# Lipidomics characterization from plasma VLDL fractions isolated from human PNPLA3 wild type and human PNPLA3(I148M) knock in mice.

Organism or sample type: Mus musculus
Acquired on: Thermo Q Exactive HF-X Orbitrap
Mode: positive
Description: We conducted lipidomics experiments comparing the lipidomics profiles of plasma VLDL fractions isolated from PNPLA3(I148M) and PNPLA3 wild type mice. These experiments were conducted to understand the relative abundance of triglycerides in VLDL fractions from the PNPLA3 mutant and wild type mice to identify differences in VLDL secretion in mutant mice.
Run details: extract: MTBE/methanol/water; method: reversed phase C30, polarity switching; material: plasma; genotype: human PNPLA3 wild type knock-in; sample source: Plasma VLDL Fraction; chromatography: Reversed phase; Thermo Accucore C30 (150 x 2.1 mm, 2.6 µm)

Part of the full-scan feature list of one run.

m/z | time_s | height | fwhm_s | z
508.4574 | 460 | 2.8e5 | 8 | 1
364.3572 | 460 | 2.4e5 | 7 | -
470.4206 | 463 | 2.2e5 | 17 | -
288.9219 | 464 | 2.4e5 | 361 | -
266.1728 | 466 | 1.7e5 | 84 | -
492.4028 | 466 | 1.5e5 | 20 | -
436.3576 | 472 | 4.8e5 | 169 | 1
395.3131 | 473 | 3.3e5 | 6 | -
364.3569 | 477 | 1.7e5 | 9 | -
566.4995 | 482 | 1.7e5 | 11 | -
419.3153 | 486 | 1.5e5 | 83 | -
552.1970 | 488 | 4.0e5 | 7 | 1
612.1638 | 495 | 2.9e5 | 8 | 1
339.3452 | 496 | 4.0e5 | 133 | -
312.3259 | 497 | 3.0e5 | 7 | -
729.6510 | 501 | 5.4e5 | 53 | -
730.6541 | 503 | 2.9e5 | 50 | 1
751.6333 | 504 | 3.5e5 | 20 | 1
423.3450 | 504 | 2.3e5 | 89 | -
441.2977 | 504 | 2.0e5 | 68 | -
225.0654 | 504 | 1.4e5 | 4 | -
223.0700 | 505 | 2.9e5 | 8 | -
709.6822 | 508 | 1.6e5 | 27 | -
746.6775 | 509 | 1.9e5 | 16 | -
361.3271 | 512 | 1.5e5 | 27 | -
360.3235 | 515 | 5.2e5 | 106 | -
781.1889 | 515 | 3.8e5 | 7 | 1
797.1618 | 515 | 1.8e5 | 6 | 1
755.5610 | 531 | 6.7e5 | 7 | 1
738.5341 | 531 | 1.4e5 | 4 | -
480.2783 | 532 | 3.7e5 | 8 | 1
498.2886 | 532 | 3.3e5 | 7 | 1
580.4345 | 536 | 3.0e5 | 11 | 1
215.0791 | 545 | 2.1e5 | 304 | -
512.5041 | 558 | 1.6e5 | 43 | -
366.3729 | 561 | 3.3e5 | 7 | -
626.2160 | 565 | 4.4e5 | 7 | -
686.1827 | 567 | 3.7e5 | 7 | 1
626.2160 | 576 | 7.5e5 | 7 | 1
447.3453 | 581 | 1.7e5 | 65 | -
466.5348 | 581 | 5.0e5 | 7 | 1
786.6324 | 581 | 1.8e5 | 9 | -
297.1670 | 586 | 1.4e5 | 163 | -
304.2493 | 588 | 2.1e5 | 295 | -
855.2067 | 591 | 2.9e5 | 7 | -
871.1811 | 591 | 1.5e5 | 7 | 1
856.2076 | 592 | 2.6e5 | 7 | 1
854.5548 | 593 | 2.7e5 | 19 | 1
717.5554 | 600 | 1.6e5 | 12 | -
786.6318 | 608 | 2.0e5 | 10 | 1
830.5553 | 608 | 1.9e5 | 11 | 1
639.5825 | 612 | 1.8e5 | 37 | -
680.5786 | 616 | 6.7e5 | 46 | 1
745.6573 | 616 | 4.3e5 | 46 | -
219.1449 | 618 | 2.0e5 | 265 | -
746.6583 | 619 | 2.0e5 | 42 | -
674.6201 | 620 | 3.9e5 | 37 | 1
393.3391 | 621 | 7.4e5 | 5 | -
754.5390 | 623 | 1.7e5 | 12 | 1
637.6246 | 624 | 6.0e5 | 42 | 1
675.5440 | 624 | 3.9e5 | 11 | 1
660.6089 | 625 | 2.4e5 | 34 | -
778.5389 | 627 | 4.6e5 | 10 | 1
395.3501 | 627 | 3.7e5 | 96 | -
830.5549 | 627 | 3.0e5 | 16 | -
277.1405 | 635 | 1.7e5 | 239 | -
783.5930 | 635 | 1.5e5 | 7 | -
705.5548 | 635 | 1.5e5 | 9 | -
531.4082 | 636 | 1.9e5 | 11 | -
263.1249 | 642 | 2.2e5 | 282 | -
255.1062 | 644 | 4.7e5 | 220 | -
807.5584 | 645 | 4.5e5 | 22 | -
705.5909 | 646 | 3.5e5 | 42 | 1
207.0853 | 646 | 1.6e5 | 238 | -
684.6124 | 647 | 3.6e5 | 33 | -
207.1241 | 647 | 2.7e5 | 342 | -
257.1359 | 647 | 1.7e5 | 95 | -
313.1980 | 647 | 1.6e5 | 242 | -
754.5384 | 649 | 4.2e5 | 12 | 1
494.4764 | 650 | 2.4e5 | 193 | -
760.2016 | 650 | 1.8e5 | 7 | 1
683.6091 | 651 | 6.7e5 | 42 | -
874.5574 | 652 | 2.6e5 | 9 | 1
265.1658 | 652 | 1.4e5 | 187 | -
663.6404 | 653 | 1.6e5 | 39 | -
536.1657 | 656 | 8.1e5 | 8 | 1
205.1295 | 657 | 4.5e5 | 385 | -
608.4654 | 659 | 4.7e5 | 11 | 1
251.1501 | 662 | 3.0e5 | 323 | -
227.1755 | 662 | 2.3e5 | 351 | -
350.2982 | 662 | 1.6e5 | 116 | -
268.1762 | 662 | 1.5e5 | 258 | -
700.2348 | 663 | 7.0e5 | 7 | 1
273.1669 | 663 | 4.7e5 | 349 | -
429.3727 | 663 | 2.2e5 | 99 | -
457.2772 | 663 | 1.6e5 | 188 | -
257.1721 | 664 | 1.6e5 | 236 | -
493.4730 | 665 | 5.8e5 | 249 | -
774.5645 | 665 | 2.8e5 | 10 | 1
213.0982 | 665 | 1.4e5 | 326 | -
